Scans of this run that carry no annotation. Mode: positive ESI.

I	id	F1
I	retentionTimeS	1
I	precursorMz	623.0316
peak,m/z (Th),RelativeIntensity (%)
1,269.935,6
2,289.945,8
3,291.938,5
4,329.957,6
5,331.954,12
6,351.960,8
7,353.957,6
8,373.966,5
9,393.972,22
10,395.968,5
11,413.978,15
12,415.969,13
13,455.987,21
14,457.983,5
15,475.993,25
16,477.989,38
17,478.984,5
18,540.006,100
19,541.008,11
20,558.018,34
21,559.026,5
22,623.033,84
END

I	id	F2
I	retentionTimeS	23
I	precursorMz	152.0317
peak,m/z (Th),RelativeIntensity (%)
1,108.020,6
2,108.084,3
3,110.034,100
4,111.038,3
5,128.048,12
6,128.988,4
7,134.046,5
8,135.032,15
9,136.014,15
10,150.088,3
END

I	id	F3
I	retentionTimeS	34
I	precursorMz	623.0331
peak,m/z (Th),RelativeIntensity (%)
1,269.945,5
2,287.947,4
3,289.931,4
4,329.953,6
5,331.952,11
6,351.957,12
7,352.951,6
8,353.951,5
9,373.966,4
10,393.972,29
11,413.983,14
12,415.973,13
13,455.986,19
14,457.982,7
15,475.995,25
16,477.988,38
17,478.991,5
18,540.005,99
19,541.013,14
20,557.934,5
21,558.020,32
22,623.035,100
END

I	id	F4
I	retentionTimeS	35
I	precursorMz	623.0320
peak,m/z (Th),RelativeIntensity (%)
1,274.927,6
2,287.946,6
3,289.944,9
4,291.938,7
5,329.955,6
6,331.954,16
7,351.963,10
8,353.956,7
9,393.967,24
10,395.971,6
11,413.974,18
12,415.970,11
13,455.985,21
14,457.982,8
15,475.995,25
16,477.987,42
17,478.985,5
18,539.903,7
19,540.002,100
20,541.004,12
21,558.019,36
22,623.032,80
END

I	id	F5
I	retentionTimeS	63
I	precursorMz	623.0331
peak,m/z (Th),RelativeIntensity (%)
1,289.944,8
2,290.929,5
3,311.946,4
4,331.952,10
5,333.951,4
6,351.960,10
7,352.944,4
8,353.954,5
9,393.971,20
10,395.965,4
11,413.975,14
12,415.973,15
13,455.986,20
14,457.982,7
15,475.997,22
16,477.991,35
17,478.984,5
18,540.006,100
19,541.012,12
20,558.017,34
21,559.020,5
22,623.032,85
END

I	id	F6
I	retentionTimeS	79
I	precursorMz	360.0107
peak,m/z (Th),RelativeIntensity (%)
1,105.005,6
2,105.035,40
3,159.082,6
4,163.077,100
5,164.077,8
6,280.143,8
7,317.055,7
8,331.212,5
9,357.204,7
END

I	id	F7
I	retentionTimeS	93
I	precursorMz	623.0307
peak,m/z (Th),RelativeIntensity (%)
1,287.942,4
2,289.944,6
3,290.926,5
4,329.958,4
5,331.953,10
6,351.959,9
7,352.946,4
8,393.968,23
9,395.966,5
10,413.976,13
11,415.971,14
12,416.963,5
13,455.987,19
14,457.977,4
15,475.995,21
16,477.989,36
17,478.981,4
18,540.005,100
19,541.008,12
20,558.016,31
21,559.017,6
22,623.032,89
END

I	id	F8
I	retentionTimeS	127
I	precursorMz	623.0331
peak,m/z (Th),RelativeIntensity (%)
1,289.942,10
2,290.929,5
3,291.939,5
4,311.943,4
5,331.953,13
6,333.944,5
7,351.959,8
8,391.974,4
9,393.969,19
10,395.962,5
11,413.976,14
12,415.969,12
13,455.990,21
14,457.983,8
15,475.990,20
16,477.989,40
17,478.990,4
18,540.006,100
19,541.008,12
20,558.017,30
21,559.020,4
22,623.033,89
END

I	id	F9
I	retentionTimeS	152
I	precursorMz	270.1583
peak,m/z (Th),RelativeIntensity (%)
1,130.995,3
2,145.106,3
3,149.057,3
4,157.093,3
5,168.000,3
6,187.086,3
7,188.093,5
8,190.994,3
9,213.105,3
10,214.099,3
11,225.066,3
12,226.097,4
13,227.092,3
14,230.124,3
15,233.073,3
16,240.148,4
17,242.131,6
18,252.113,3
19,253.122,3
20,256.139,3
21,268.139,14
22,270.159,100
END

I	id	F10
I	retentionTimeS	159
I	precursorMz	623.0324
peak,m/z (Th),RelativeIntensity (%)
1,269.937,6
2,289.943,9
3,290.925,4
4,291.940,5
5,329.961,5
6,331.950,11
7,351.958,9
8,353.956,6
9,373.966,5
10,393.968,24
11,395.957,4
12,413.971,10
13,415.971,16
14,455.985,19
15,457.982,6
16,475.993,20
17,477.988,46
18,478.980,6
19,540.004,100
20,541.009,15
21,558.016,32
22,623.033,87
END

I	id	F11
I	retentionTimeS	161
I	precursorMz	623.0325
peak,m/z (Th),RelativeIntensity (%)
1,289.941,6
2,290.926,5
3,291.937,5
4,309.951,4
5,329.961,5
6,331.952,10
7,351.960,6
8,352.945,5
9,353.953,6
10,373.963,5
11,393.969,21
12,413.974,16
13,415.974,13
14,455.984,20
15,457.985,6
16,475.991,19
17,477.988,43
18,478.985,5
19,540.005,100
20,541.010,13
21,558.017,29
22,623.031,98
END

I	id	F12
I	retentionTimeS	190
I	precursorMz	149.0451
peak,m/z (Th),RelativeIntensity (%)
1,98.977,52
2,105.032,100
3,118.988,50
4,133.013,83
5,133.969,69
END

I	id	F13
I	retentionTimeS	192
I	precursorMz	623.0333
peak,m/z (Th),RelativeIntensity (%)
1,125.992,4
2,287.948,6
3,289.946,8
4,290.926,5
5,329.956,5
6,331.951,10
7,333.947,4
8,349.961,4
9,351.960,12
10,373.963,7
11,393.969,27
12,413.976,14
13,415.969,14
14,455.987,18
15,457.986,6
16,475.995,25
17,477.989,43
18,478.984,5
19,540.006,100
20,541.005,12
21,558.016,30
22,623.031,92
END

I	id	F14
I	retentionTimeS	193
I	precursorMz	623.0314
peak,m/z (Th),RelativeIntensity (%)
1,269.941,5
2,287.949,6
3,289.944,7
4,291.938,5
5,329.958,6
6,331.955,10
7,351.961,9
8,353.953,5
9,373.964,5
10,393.970,22
11,411.979,5
12,413.975,14
13,415.973,14
14,455.988,20
15,457.979,5
16,475.995,23
17,477.986,33
18,478.986,5
19,540.006,100
20,541.008,12
21,558.017,31
22,623.033,88
END

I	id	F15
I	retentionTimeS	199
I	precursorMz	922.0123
peak,m/z (Th),RelativeIntensity (%)
1,230.082,1
2,250.934,1
3,305.164,1
4,341.109,1
5,363.082,1
6,396.047,1
7,421.239,1
8,565.960,1
9,677.981,3
10,818.162,1
11,838.293,1
12,922.016,100
END

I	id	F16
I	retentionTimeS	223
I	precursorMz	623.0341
peak,m/z (Th),RelativeIntensity (%)
1,125.989,4
2,269.935,4
3,287.949,5
4,289.945,9
5,290.928,5
6,331.953,12
7,333.950,5
8,351.961,7
9,373.965,5
10,393.969,24
11,395.966,5
12,413.975,12
13,415.969,13
14,416.959,4
15,455.986,20
16,457.981,6
17,475.994,25
18,477.989,39
19,540.006,100
20,541.012,14
21,558.017,35
22,623.033,86
END

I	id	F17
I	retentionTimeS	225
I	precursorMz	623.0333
peak,m/z (Th),RelativeIntensity (%)
1,269.936,6
2,287.949,5
3,289.944,8
4,290.924,5
5,331.955,12
6,333.946,6
7,351.960,9
8,353.952,5
9,373.969,5
10,393.970,25
11,395.965,6
12,413.976,14
13,415.972,12
14,455.985,20
15,457.986,6
16,475.992,24
17,477.989,38
18,478.988,6
19,540.006,100
20,541.008,12
21,558.019,37
22,623.033,91
END

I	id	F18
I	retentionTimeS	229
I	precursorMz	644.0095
peak,m/z (Th),RelativeIntensity (%)
1,120.050,4
2,120.077,3
3,149.057,4
4,295.205,3
5,365.122,3
6,373.167,6
7,409.203,4
8,462.259,4
9,489.113,3
10,501.151,7
11,518.225,3
12,536.176,4
13,536.225,7
14,554.114,4
15,554.246,100
16,555.165,3
17,555.243,31
18,556.255,8
19,572.247,34
20,573.268,13
21,574.263,3
22,595.279,8
END

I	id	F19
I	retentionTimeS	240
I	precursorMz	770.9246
peak,m/z (Th),RelativeIntensity (%)
1,235.146,3
2,335.193,4
3,335.237,36
4,336.240,8
5,353.249,14
6,371.259,4
7,378.170,4
8,460.250,32
9,461.250,13
10,462.202,3
11,462.263,9
12,478.261,56
13,479.269,13
14,480.266,8
15,496.270,100
16,497.273,33
17,498.276,10
18,514.198,4
19,514.286,48
20,515.293,16
21,516.275,6
22,536.275,4
END

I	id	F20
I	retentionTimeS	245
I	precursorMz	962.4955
peak,m/z (Th),RelativeIntensity (%)
1,126.021,3
2,159.115,2
3,208.062,4
4,227.143,2
5,227.179,2
6,319.236,2
7,337.249,23
8,338.250,5
9,462.133,3
10,462.264,100
11,463.182,2
12,463.270,27
13,464.268,9
14,480.278,30
15,481.278,9
16,482.276,4
17,498.218,2
18,498.282,15
19,499.291,6
20,500.290,2
21,516.301,5
22,517.293,2
END

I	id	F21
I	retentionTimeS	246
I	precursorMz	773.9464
peak,m/z (Th),RelativeIntensity (%)
1,126.021,1
2,208.062,1
3,227.143,1
4,319.241,3
5,337.251,15
6,338.254,4
7,462.266,100
8,463.269,30
9,464.266,9
10,465.269,2
11,480.276,43
12,481.279,13
13,482.277,4
14,498.287,27
15,499.290,8
16,500.286,2
17,516.297,11
18,517.302,3
19,518.299,1
END

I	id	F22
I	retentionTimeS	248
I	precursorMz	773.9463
peak,m/z (Th),RelativeIntensity (%)
1,126.021,2
2,208.063,1
3,227.142,1
4,319.239,3
5,337.251,16
6,338.255,4
7,462.265,100
8,463.269,30
9,464.267,9
10,465.267,2
11,480.276,44
12,481.279,13
13,482.278,4
14,498.286,29
15,499.290,9
16,500.288,3
17,516.296,11
18,517.302,3
19,518.299,1
END

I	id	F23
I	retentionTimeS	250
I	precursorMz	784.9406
peak,m/z (Th),RelativeIntensity (%)
1,208.061,4
2,319.238,4
3,337.251,17
4,338.253,4
5,395.256,4
6,413.263,8
7,462.266,91
8,463.268,23
9,464.267,10
10,480.277,36
11,481.280,11
12,482.273,4
13,484.248,5
14,498.284,19
15,499.290,7
16,502.257,9
17,516.299,7
18,520.269,20
19,521.273,6
20,538.280,100
21,539.285,29
22,540.283,9
END

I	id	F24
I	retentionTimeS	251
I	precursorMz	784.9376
peak,m/z (Th),RelativeIntensity (%)
1,319.238,3
2,337.251,18
3,338.255,5
4,395.253,5
5,413.263,6
6,462.266,91
7,463.268,25
8,464.263,8
9,480.276,39
10,481.282,11
11,482.281,4
12,484.248,5
13,498.287,21
14,499.293,6
15,502.259,11
16,503.263,3
17,516.296,8
18,520.271,22
19,521.271,7
20,538.280,100
21,539.286,29
22,540.283,10
END

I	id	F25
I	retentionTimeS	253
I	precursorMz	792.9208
peak,m/z (Th),RelativeIntensity (%)
1,227.139,3
2,319.241,4
3,337.251,16
4,338.256,6
5,462.266,100
6,463.274,29
7,464.268,8
8,480.277,29
9,481.279,11
10,482.270,4
11,498.290,18
12,499.295,6
13,500.215,10
14,501.193,3
15,501.228,3
16,516.301,4
17,518.224,5
18,520.269,6
19,538.281,17
20,539.288,4
21,554.249,7
22,560.258,3
END

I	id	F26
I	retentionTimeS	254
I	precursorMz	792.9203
peak,m/z (Th),RelativeIntensity (%)
1,319.243,4
2,337.252,16
3,338.255,4
4,462.267,100
5,463.267,37
6,464.267,10
7,465.255,3
8,480.274,32
9,481.275,9
10,482.282,3
11,498.284,17
12,499.287,6
13,500.215,14
14,516.281,6
15,518.221,4
16,520.270,7
17,538.202,3
18,538.279,23
19,539.283,8
20,554.251,6
21,555.255,3
22,560.266,5
END

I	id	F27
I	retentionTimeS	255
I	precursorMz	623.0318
peak,m/z (Th),RelativeIntensity (%)
1,269.936,5
2,289.944,7
3,290.927,5
4,291.937,5
5,331.953,11
6,333.949,5
7,351.962,9
8,352.946,4
9,353.953,5
10,393.969,23
11,395.965,4
12,413.977,15
13,415.972,15
14,455.987,20
15,457.984,6
16,475.993,25
17,477.990,41
18,478.983,5
19,540.006,100
20,541.009,13
21,558.017,35
22,623.032,94
END

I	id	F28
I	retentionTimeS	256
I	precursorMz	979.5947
peak,m/z (Th),RelativeIntensity (%)
1,319.238,3
2,335.236,5
3,337.251,16
4,338.256,4
5,410.266,6
6,411.272,2
7,428.277,10
8,429.283,3
9,446.288,24
10,447.291,7
11,462.266,100
12,463.269,29
13,464.289,13
14,465.300,4
15,480.275,39
16,481.280,12
17,482.282,3
18,498.287,21
19,499.290,7
20,500.286,2
21,516.296,6
22,517.296,2
END

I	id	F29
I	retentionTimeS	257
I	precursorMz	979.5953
peak,m/z (Th),RelativeIntensity (%)
1,126.022,2
2,319.242,4
3,335.236,7
4,336.240,2
5,337.253,21
6,338.253,4
7,353.252,2
8,410.268,6
9,428.279,10
10,429.283,3
11,446.290,21
12,447.291,7
13,462.267,100
14,463.268,29
15,464.281,12
16,465.298,3
17,480.277,37
18,481.279,9
19,482.279,3
20,498.287,16
21,499.290,5
22,516.299,4
END

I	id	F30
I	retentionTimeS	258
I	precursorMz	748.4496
peak,m/z (Th),RelativeIntensity (%)
1,126.021,5
2,227.138,6
3,319.241,4
4,335.238,15
5,337.253,27
6,338.251,10
7,410.266,12
8,412.277,4
9,428.280,17
10,446.283,22
11,462.267,100
12,463.263,24
13,464.279,16
14,465.296,5
15,480.272,29
16,481.283,8
17,498.285,18
18,516.309,5
19,520.270,5
20,538.284,9
21,554.257,4
22,664.026,4
END

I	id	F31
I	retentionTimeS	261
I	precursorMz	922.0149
peak,m/z (Th),RelativeIntensity (%)
1,126.022,1
2,208.064,1
3,227.149,1
4,319.244,4
5,337.250,21
6,338.253,3
7,352.156,1
8,355.264,5
9,373.267,2
10,462.124,2
11,462.266,100
12,463.269,21
13,464.266,3
14,480.276,37
15,481.282,9
16,482.284,1
17,498.287,18
18,499.289,3
19,500.294,1
20,516.294,6
21,517.300,1
22,922.016,26
END

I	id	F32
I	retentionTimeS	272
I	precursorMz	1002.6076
peak,m/z (Th),RelativeIntensity (%)
1,201.163,1
2,208.064,1
3,339.266,3
4,464.281,100
5,465.284,32
6,466.282,10
7,467.284,2
8,482.291,13
9,483.294,4
10,484.293,1
11,500.302,3
END

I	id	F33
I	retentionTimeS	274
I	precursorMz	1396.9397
peak,m/z (Th),RelativeIntensity (%)
1,337.248,1
2,412.284,16
3,413.288,4
4,430.294,32
5,431.296,8
6,432.300,1
7,448.304,31
8,449.308,9
9,450.308,2
10,466.315,100
11,467.319,28
12,468.321,5
13,931.629,28
14,932.631,17
15,933.637,5
16,934.632,1
END

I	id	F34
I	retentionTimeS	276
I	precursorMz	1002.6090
peak,m/z (Th),RelativeIntensity (%)
1,201.164,1
2,208.063,1
3,339.267,3
4,464.281,100
5,465.285,32
6,466.283,10
7,467.283,2
8,482.291,13
9,483.295,4
10,484.294,1
11,500.303,3
END

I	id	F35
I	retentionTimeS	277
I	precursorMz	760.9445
peak,m/z (Th),RelativeIntensity (%)
1,148.003,4
2,184.072,2
3,208.067,2
4,339.266,3
5,412.274,2
6,462.264,4
7,464.281,100
8,465.285,30
9,466.283,9
10,467.296,2
11,482.296,13
12,483.291,3
13,486.264,28
14,487.269,5
15,488.256,2
16,500.306,3
17,504.276,28
18,505.281,8
19,506.278,2
20,522.286,60
21,523.291,17
22,524.285,5
END

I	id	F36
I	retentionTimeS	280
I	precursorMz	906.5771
peak,m/z (Th),RelativeIntensity (%)
1,126.022,1
2,201.163,2
3,208.064,2
4,215.177,1
5,339.267,3
6,340.271,1
7,464.281,100
8,465.284,29
9,466.283,8
10,467.282,1
11,482.291,11
12,483.296,3
13,500.302,2
END

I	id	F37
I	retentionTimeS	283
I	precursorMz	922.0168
peak,m/z (Th),RelativeIntensity (%)
1,357.256,1
2,369.207,2
3,399.301,1
4,412.271,3
5,421.229,5
6,430.253,2
7,430.301,3
8,436.275,1
9,462.217,2
10,462.266,2
11,464.284,12
12,465.248,2
13,466.310,2
14,470.280,2
15,482.294,2
16,483.298,2
17,505.283,2
18,522.273,2
19,565.948,2
20,677.960,2
21,789.991,4
22,922.015,100
END

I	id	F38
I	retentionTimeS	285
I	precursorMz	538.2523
peak,m/z (Th),RelativeIntensity (%)
1,148.002,10
2,161.116,2
3,187.095,2
4,203.181,3
5,255.210,2
6,337.238,2
7,395.255,4
8,413.232,2
9,413.270,4
10,456.316,2
11,464.280,2
12,484.213,2
13,484.252,4
14,502.242,11
15,503.237,4
16,504.224,2
17,520.154,2
18,520.237,24
19,521.240,8
20,522.225,2
21,522.273,2
22,538.250,100
END

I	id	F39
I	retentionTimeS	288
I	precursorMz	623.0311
peak,m/z (Th),RelativeIntensity (%)
1,125.991,4
2,269.936,5
3,274.931,4
4,289.943,8
5,290.931,4
6,329.956,4
7,331.955,13
8,351.962,11
9,353.957,6
10,373.956,5
11,393.969,23
12,413.977,16
13,415.973,12
14,455.986,22
15,457.983,8
16,475.994,22
17,477.990,40
18,478.982,4
19,540.006,100
20,541.010,11
21,558.018,35
22,623.032,86
END

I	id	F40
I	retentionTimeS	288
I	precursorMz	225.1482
peak,m/z (Th),RelativeIntensity (%)
1,109.068,8
2,109.102,9
3,123.074,8
4,136.953,7
5,141.074,8
6,142.083,9
7,142.103,8
8,149.053,10
9,149.081,11
10,171.016,13
11,177.097,13
12,179.033,8
13,190.038,8
14,191.002,7
15,195.098,29
16,196.114,10
17,208.030,14
18,209.012,17
19,209.121,7
20,210.088,9
21,210.124,35
22,225.150,100
END

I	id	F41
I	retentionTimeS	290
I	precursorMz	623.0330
peak,m/z (Th),RelativeIntensity (%)
1,287.950,5
2,289.944,6
3,290.927,5
4,291.940,4
5,329.959,4
6,331.952,11
7,351.960,8
8,353.954,5
9,373.962,5
10,393.970,21
11,413.976,13
12,415.971,14
13,455.989,20
14,457.985,6
15,475.994,20
16,477.989,33
17,478.982,5
18,540.006,100
19,541.012,13
20,558.018,36
21,559.025,4
22,623.032,98
END

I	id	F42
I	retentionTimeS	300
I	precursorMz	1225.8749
peak,m/z (Th),RelativeIntensity (%)
1,337.246,1
2,355.262,47
3,356.265,10
4,373.272,100
5,374.275,27
6,375.279,4
7,391.283,7
8,392.281,2
9,781.560,2
10,782.575,1
11,799.572,6
12,800.569,3
13,801.588,1
14,817.586,17
15,818.463,1
16,818.588,9
17,819.593,2
END

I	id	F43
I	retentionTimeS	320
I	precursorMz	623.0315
peak,m/z (Th),RelativeIntensity (%)
1,125.994,4
2,289.941,8
3,290.922,5
4,291.939,6
5,309.951,5
6,311.945,5
7,329.957,6
8,331.956,11
9,351.957,9
10,353.957,5
11,393.970,22
12,413.978,15
13,415.973,17
14,455.987,22
15,457.982,7
16,475.993,22
17,477.990,44
18,478.982,4
19,540.006,100
20,541.007,11
21,558.019,35
22,623.033,88
END

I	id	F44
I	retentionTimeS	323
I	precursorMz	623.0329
peak,m/z (Th),RelativeIntensity (%)
1,204.970,4
2,287.945,4
3,289.944,8
4,290.925,4
5,329.962,4
6,331.951,9
7,351.962,9
8,353.952,4
9,393.971,21
10,413.971,13
11,415.974,13
12,416.956,5
13,455.985,20
14,457.986,7
15,475.993,22
16,477.989,45
17,478.986,6
18,540.005,99
19,541.009,12
20,558.017,31
21,559.023,4
22,623.031,100
END

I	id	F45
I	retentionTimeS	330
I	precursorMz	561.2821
peak,m/z (Th),RelativeIntensity (%)
1,107.086,5
2,113.097,3
3,131.089,4
4,142.939,88
5,159.120,3
6,160.948,4
7,171.120,3
8,184.076,5
9,191.175,3
10,215.162,3
11,218.043,3
12,229.199,3
13,255.214,4
14,321.142,4
15,365.311,4
16,383.322,4
17,423.318,4
18,441.335,5
19,464.284,4
20,526.143,3
21,559.260,14
22,561.277,100
END

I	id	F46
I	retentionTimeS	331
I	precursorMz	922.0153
peak,m/z (Th),RelativeIntensity (%)
1,282.263,4
2,282.283,6
3,283.281,4
4,284.291,3
5,294.976,2
6,302.310,3
7,324.216,2
8,328.978,2
9,377.206,2
10,410.258,2
11,410.280,2
12,423.333,2
13,437.176,3
14,463.287,5
15,561.288,4
16,677.975,2
17,922.014,100
END

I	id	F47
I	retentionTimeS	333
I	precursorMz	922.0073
peak,m/z (Th),RelativeIntensity (%)
1,104.104,7
2,125.099,3
3,184.075,4
4,185.090,3
5,266.278,4
6,282.281,7
7,284.255,3
8,284.290,4
9,302.311,11
10,337.241,3
11,371.348,3
12,464.230,3
13,473.315,4
14,474.262,8
15,516.281,3
16,517.312,4
17,561.283,3
18,564.305,9
19,629.188,3
20,677.911,3
21,789.988,3
22,922.011,100
END

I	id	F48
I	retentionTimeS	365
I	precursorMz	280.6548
peak,m/z (Th),RelativeIntensity (%)
1,95.087,7
2,104.107,27
3,112.991,7
4,131.001,10
5,149.016,25
6,150.040,8
7,162.946,6
8,167.024,9
9,172.952,6
10,184.072,100
11,185.067,5
12,185.081,6
13,190.959,12
14,192.957,8
15,198.970,7
16,210.967,6
17,216.976,20
18,228.977,22
19,240.099,9
20,244.028,10
21,246.989,12
22,258.042,6
END

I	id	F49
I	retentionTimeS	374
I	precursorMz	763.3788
peak,m/z (Th),RelativeIntensity (%)
1,146.983,5
2,184.074,14
3,203.044,2
4,221.053,3
5,321.142,19
6,322.144,2
7,365.136,9
8,366.141,2
9,421.098,2
10,421.231,100
11,422.234,17
12,423.238,4
END

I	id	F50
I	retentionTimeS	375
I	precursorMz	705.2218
peak,m/z (Th),RelativeIntensity (%)
1,163.077,2
2,184.073,15
3,243.100,3
4,363.075,1
5,365.134,100
6,366.138,19
7,367.142,3
END

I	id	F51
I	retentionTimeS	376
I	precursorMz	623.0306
peak,m/z (Th),RelativeIntensity (%)
1,184.074,6
2,267.940,6
3,287.949,8
4,289.941,8
5,331.955,11
6,351.962,8
7,363.295,6
8,365.133,7
9,373.968,6
10,393.973,30
11,395.971,8
12,413.976,15
13,415.970,19
14,455.985,19
15,457.979,7
16,475.992,23
17,477.990,41
18,478.994,6
19,540.006,93
20,541.008,13
21,558.010,33
22,623.032,100
END

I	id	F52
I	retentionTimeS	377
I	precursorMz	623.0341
peak,m/z (Th),RelativeIntensity (%)
1,184.073,10
2,287.953,5
3,289.943,7
4,291.942,6
5,331.954,14
6,351.963,9
7,353.955,5
8,363.287,8
9,373.967,9
10,393.969,30
11,395.962,5
12,413.974,18
13,415.973,20
14,455.990,27
15,457.969,6
16,475.993,26
17,477.993,38
18,540.008,98
19,541.012,12
20,558.019,36
21,559.012,6
22,623.032,100
END

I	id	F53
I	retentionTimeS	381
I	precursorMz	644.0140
peak,m/z (Th),RelativeIntensity (%)
1,149.060,1
2,173.142,1
3,184.074,1
4,234.993,1
5,243.102,2
6,271.085,3
7,279.054,1
8,297.027,1
9,297.062,5
10,298.068,2
11,301.140,17
12,302.151,2
13,315.043,1
14,365.134,100
15,365.261,3
16,366.031,1
17,366.135,16
18,367.140,3
19,381.116,4
20,382.120,1
END

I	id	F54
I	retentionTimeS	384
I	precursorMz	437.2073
peak,m/z (Th),RelativeIntensity (%)
1,149.021,11
2,195.013,19
3,204.013,11
4,223.040,5
5,241.002,28
6,251.073,6
7,259.013,15
8,271.085,23
9,279.054,8
10,283.083,18
11,297.064,100
12,298.064,14
13,315.074,45
14,353.124,35
15,354.133,7
16,371.009,15
17,371.139,9
18,389.021,10
19,409.189,33
20,410.197,6
21,427.068,15
22,427.193,8
END

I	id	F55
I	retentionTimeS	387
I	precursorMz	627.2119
peak,m/z (Th),RelativeIntensity (%)
1,98.062,1
2,142.940,1
3,144.058,2
4,164.920,1
5,167.031,1
6,184.075,6
7,245.067,2
8,301.138,100
9,302.079,1
10,302.142,15
11,303.158,3
12,304.135,1
13,348.206,1
14,348.992,2
15,349.060,12
16,349.129,1
17,350.055,3
18,350.277,2
19,365.301,2
20,527.287,1
21,624.029,4
22,625.058,1
END

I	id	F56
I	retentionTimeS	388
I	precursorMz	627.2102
peak,m/z (Th),RelativeIntensity (%)
1,142.934,2
2,144.065,2
3,164.921,3
4,184.059,2
5,232.079,1
6,267.935,1
7,301.140,100
8,302.145,21
9,303.145,3
10,319.148,1
11,327.084,2
12,328.084,1
13,347.185,2
14,349.062,14
15,349.135,3
16,349.202,1
17,350.076,3
18,367.072,2
19,542.005,2
20,623.930,1
21,624.042,4
22,625.003,2
END

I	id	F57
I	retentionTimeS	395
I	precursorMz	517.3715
peak,m/z (Th),RelativeIntensity (%)
1,122.072,3
2,126.021,3
3,135.093,2
4,184.078,4
5,209.132,3
6,229.153,3
7,239.175,2
8,282.090,2
9,291.237,3
10,301.142,27
11,319.241,3
12,352.159,3
13,415.007,2
14,427.319,2
15,459.197,2
16,459.240,4
17,517.371,100
END

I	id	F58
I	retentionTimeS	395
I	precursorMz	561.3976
peak,m/z (Th),RelativeIntensity (%)
1,98.957,5
2,109.096,8
3,149.025,7
4,184.077,6
5,190.955,6
6,233.075,13
7,258.997,6
8,275.234,5
9,281.173,5
10,355.322,6
11,475.213,7
12,501.308,9
13,502.293,5
14,561.398,100
END

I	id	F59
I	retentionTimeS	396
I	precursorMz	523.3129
peak,m/z (Th),RelativeIntensity (%)
1,95.086,2
2,98.985,3
3,104.105,10
4,125.000,4
5,135.116,2
6,142.942,5
7,148.010,3
8,155.011,6
9,173.015,2
10,184.073,100
11,185.073,4
12,224.033,2
13,258.104,3
14,265.245,2
15,301.141,5
16,339.284,22
17,340.286,5
18,341.242,2
19,341.302,13
20,352.281,3
21,486.264,3
22,506.358,2
END

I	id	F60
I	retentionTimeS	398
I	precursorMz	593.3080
peak,m/z (Th),RelativeIntensity (%)
1,105.065,1
2,142.937,2
3,164.919,5
4,184.075,3
5,245.078,9
6,301.066,4
7,301.142,49
8,302.111,3
9,302.143,11
10,304.112,2
11,311.238,2
12,312.258,2
13,314.216,2
14,315.153,100
15,315.222,2
16,316.159,17
17,317.166,4
18,319.155,2
19,421.225,2
20,475.210,2
21,505.244,1
22,547.222,1
END

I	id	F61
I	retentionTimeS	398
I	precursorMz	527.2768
peak,m/z (Th),RelativeIntensity (%)
1,95.090,5
2,98.980,6
3,104.106,11
4,124.996,7
5,142.897,5
6,142.939,100
7,147.110,4
8,155.009,27
9,173.023,5
10,184.073,95
11,185.075,9
12,233.075,6
13,265.257,8
14,301.146,5
15,339.287,29
16,340.285,10
17,341.251,6
18,341.301,43
19,342.310,10
20,354.265,6
21,354.293,8
22,471.271,6
END

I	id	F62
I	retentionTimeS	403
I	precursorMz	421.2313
peak,m/z (Th),RelativeIntensity (%)
1,135.004,6
2,141.087,4
3,146.981,68
4,151.013,5
5,153.035,6
6,157.098,4
7,164.979,6
8,184.058,5
9,203.008,8
10,203.044,38
11,221.053,84
12,272.101,6
13,321.088,5
14,321.139,88
15,321.896,5
16,322.069,5
17,322.149,21
18,334.143,5
19,337.169,5
20,404.336,4
21,419.296,6
22,421.225,100
END

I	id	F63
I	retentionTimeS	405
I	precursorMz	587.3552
peak,m/z (Th),RelativeIntensity (%)
1,146.983,3
2,161.130,3
3,164.921,4
4,165.094,4
5,184.066,3
6,187.155,2
7,221.157,4
8,261.113,3
9,296.916,4
10,301.064,8
11,301.138,100
12,302.102,4
13,302.142,18
14,309.132,5
15,309.200,62
16,310.206,11
17,311.204,4
18,311.253,7
19,313.233,3
20,342.169,6
21,351.238,4
22,558.009,5
END

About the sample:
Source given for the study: animalia
MS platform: maXis
Preparation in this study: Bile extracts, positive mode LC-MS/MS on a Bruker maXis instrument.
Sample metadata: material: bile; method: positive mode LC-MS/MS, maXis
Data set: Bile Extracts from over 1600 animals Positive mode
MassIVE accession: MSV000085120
